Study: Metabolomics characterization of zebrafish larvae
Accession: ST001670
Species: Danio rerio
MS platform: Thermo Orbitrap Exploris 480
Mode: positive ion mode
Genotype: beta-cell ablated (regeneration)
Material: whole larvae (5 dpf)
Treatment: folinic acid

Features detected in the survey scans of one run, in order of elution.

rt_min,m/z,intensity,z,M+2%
5.36,719.572,1.2e5,-,-
5.36,864.554,1.1e5,-,-
5.36,146.058,8.3e4,-,-
5.40,672.408,2.5e5,-,-
5.40,195.070,2.3e5,-,-
5.40,99.055,1.9e5,-,-
5.40,628.884,1.8e5,-,-
5.40,372.117,1.5e5,-,-
5.40,334.055,1.3e5,-,-
5.40,812.581,1.1e5,-,-
5.41,374.132,1.3e5,-,-
5.42,82.048,1.6e5,-,-
5.42,541.334,8.7e4,-,-
5.43,78.176,5.8e5,-,-
5.43,263.142,5.5e5,-,-
5.43,86.727,3.8e5,-,-
5.43,802.535,3.3e5,1,-
5.43,716.523,2.8e5,1,-
5.43,184.073,2.6e5,-,-
5.43,650.396,2.4e5,2,-
5.43,78.287,2.1e5,-,-
5.43,694.422,2.1e5,-,-
5.43,319.085,1.9e5,-,-
5.43,883.602,1.9e5,1,-
5.43,258.060,1.7e5,-,-
5.43,727.575,1.6e5,-,-
5.43,769.557,1.3e5,-,-
5.43,78.174,1.2e5,-,-
5.43,735.602,1.2e5,-,-
5.43,88.062,1.1e5,-,-
5.43,92.398,1.1e5,-,-
5.43,89.842,1.1e5,-,-
5.43,196.083,1.1e5,-,-
5.43,725.559,1.1e5,-,-
5.43,807.475,9.7e4,-,-
5.43,629.386,9.6e4,-,-
5.43,693.528,9.4e4,-,-
5.43,828.277,8.9e4,-,-
5.43,717.590,8.6e4,-,-
5.43,613.174,8.4e4,-,-
5.44,781.522,4.1e5,-,-
5.44,555.167,2.2e5,-,-
5.44,814.537,1.8e5,1,-
5.44,752.559,1.3e5,1,-
5.44,680.515,1.1e5,-,-
5.44,247.111,9.2e4,-,-
5.44,193.060,9.1e4,-,-
5.45,288.142,1.5e5,-,-
5.46,260.161,1.9e5,-,-
5.48,327.141,9.9e4,-,-
5.49,672.910,1.6e5,-,-
5.49,238.064,1.4e5,-,-
5.50,533.185,4.6e5,1,-
5.50,694.923,1.1e5,-,-
5.51,238.127,1.4e5,-,-
5.51,236.098,1.2e5,-,-
5.52,80.037,2.7e5,-,-
5.53,238.081,8.6e5,-,-
5.53,497.162,4.6e5,-,-
5.53,780.460,3.8e5,1,-
5.53,276.050,3.7e5,-,-
5.53,780.480,3.6e5,1,-
5.53,238.073,3.5e5,-,-
5.53,188.092,2.6e5,-,-
5.53,238.068,2.2e5,-,-
5.53,86.839,2.2e5,-,-
5.53,781.651,1.8e5,-,-
5.53,716.435,1.6e5,-,-
5.53,198.155,1.4e5,-,-
5.53,772.527,1.3e5,-,-
5.53,816.590,1.3e5,-,-
5.53,86.952,1.2e5,-,-
5.53,84.062,1.2e5,-,-
5.53,195.141,1.2e5,-,-
5.53,195.075,1.0e5,-,-
5.53,256.104,1.0e5,-,-
5.53,88.062,8.8e4,-,-
5.53,283.151,8.7e4,-,-
5.53,776.520,8.5e4,-,-
5.55,218.067,1.3e5,-,-
5.55,181.059,9.0e4,-,-
5.56,238.123,1.5e5,-,-
5.56,78.287,1.3e5,-,-
5.58,459.148,1.4e5,-,-
5.59,101.071,5.1e5,-,-
5.59,237.123,2.7e5,-,-
5.59,103.087,2.5e5,-,-
5.59,83.060,1.7e5,-,-
5.59,74.060,1.1e5,-,-
5.59,498.165,8.8e4,-,-
5.61,240.080,5.5e5,-,-
5.61,283.123,5.4e5,-,-
5.61,268.104,4.9e5,-,-
5.61,302.207,4.3e5,1,-
5.61,273.121,3.5e5,-,-
5.61,78.176,3.1e5,-,-
5.61,780.629,2.9e5,-,-
5.61,796.584,2.5e5,-,-
5.61,92.510,1.6e5,-,-
5.61,716.937,1.2e5,-,-
